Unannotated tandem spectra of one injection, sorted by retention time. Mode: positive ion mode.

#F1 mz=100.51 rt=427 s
**VS (>50%)** 100.076
**W (<5%)** 100.112, 100.989

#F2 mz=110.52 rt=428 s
**VS (>50%)** 102.957
**S (20-50%)** 107.951, 108.959

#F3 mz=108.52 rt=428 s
**VS (>50%)** 108.081
**M (5-20%)** 108.088

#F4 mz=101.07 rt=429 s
**VS (>50%)** 101.071
**S (20-50%)** 101.060, 101.079
**W (<5%)** 101.107

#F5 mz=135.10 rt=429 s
**VS (>50%)** 107.086
**M (5-20%)** 105.070, 107.049

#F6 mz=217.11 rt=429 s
**VS (>50%)** 111.044, 155.070, 173.081
**M (5-20%)** 101.060, 129.054, 129.070

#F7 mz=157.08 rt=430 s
**VS (>50%)** 115.964, 157.083
**S (20-50%)** 133.975
**W (<5%)** 111.081, 111.117

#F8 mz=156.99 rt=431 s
**VS (>50%)** 115.964
**M (5-20%)** 133.975

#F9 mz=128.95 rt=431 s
**VS (>50%)** 111.968
**S (20-50%)** 111.081, 128.951
**M (5-20%)** 125.908

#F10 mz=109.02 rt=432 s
**VS (>50%)** 109.076, 109.101
**S (20-50%)** 109.065

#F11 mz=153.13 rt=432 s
**VS (>50%)** 101.012, 111.969, 117.960, 135.970, 153.127
**S (20-50%)** 107.086, 109.101, 129.979, 135.116, 140.975
**M (5-20%)** 100.014, 111.081, 112.018, 118.968, 135.080

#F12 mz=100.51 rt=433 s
**VS (>50%)** 100.076
**W (<5%)** 100.112, 100.957

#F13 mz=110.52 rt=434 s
**VS (>50%)** 102.957

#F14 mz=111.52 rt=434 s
**VS (>50%)** 100.957
**S (20-50%)** 102.956, 104.952

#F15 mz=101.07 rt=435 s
**VS (>50%)** 101.071
**S (20-50%)** 101.079
**M (5-20%)** 101.060

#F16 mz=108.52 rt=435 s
**VS (>50%)** 108.081

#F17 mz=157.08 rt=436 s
**VS (>50%)** 115.964, 157.083
**M (5-20%)** 133.975
**W (<5%)** 116.972, 139.075, 139.112

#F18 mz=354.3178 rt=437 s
**VS (>50%)** 117.073, 131.089
**S (20-50%)** 313.291
**M (5-20%)** 107.052, 121.068, 135.083, 145.104, 147.083, 149.098, 222.978, 279.861, 308.899, 331.302, 334.350

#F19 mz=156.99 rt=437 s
**VS (>50%)** 115.964
**M (5-20%)** 133.975
**W (<5%)** 139.112

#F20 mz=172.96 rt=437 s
**VS (>50%)** 131.930, 149.940
**W (<5%)** 103.085, 108.914, 150.014

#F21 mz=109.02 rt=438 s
**VS (>50%)** 109.076
**S (20-50%)** 109.065, 109.101

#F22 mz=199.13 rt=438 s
**VS (>50%)** 199.130
**S (20-50%)** 100.076, 111.117
**M (5-20%)** 115.964, 132.021, 158.154, 188.816

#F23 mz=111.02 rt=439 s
**VS (>50%)** 102.957, 106.015

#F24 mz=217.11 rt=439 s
**VS (>50%)** 111.044, 155.070, 173.081
**M (5-20%)** 101.060, 129.055, 129.070, 152.074

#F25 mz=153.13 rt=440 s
**VS (>50%)** 101.011, 111.969, 117.960, 153.127
**S (20-50%)** 100.014, 109.101, 135.117, 135.970, 140.975
**M (5-20%)** 107.086, 111.044, 111.080, 112.018, 118.967, 129.980, 135.080
**W (<5%)** 110.017, 125.060

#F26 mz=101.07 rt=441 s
**VS (>50%)** 101.071
**S (20-50%)** 101.061, 101.079

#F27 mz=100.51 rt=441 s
**VS (>50%)** 100.076
**M (5-20%)** 100.112
**W (<5%)** 100.957

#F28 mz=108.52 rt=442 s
**VS (>50%)** 102.007

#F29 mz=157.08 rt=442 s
**VS (>50%)** 115.964
**S (20-50%)** 133.975, 157.084
**W (<5%)** 139.111

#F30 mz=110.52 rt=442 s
**VS (>50%)** 102.956, 106.015

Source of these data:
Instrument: qExactive
Study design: Swab samples from skin, mouth, stool, fermented foods and household surfaces were collected from people who ferment foods at home, to study the chemical ecology of home food fermentation. Samples were analysed by untargeted LC-MS/MS within 48 hours of collection.
This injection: method: C18 reversed phase, positive mode, QExactive, data-dependent MS/MS; run type: blank
Title: Fermentation Festival Samples GNPS
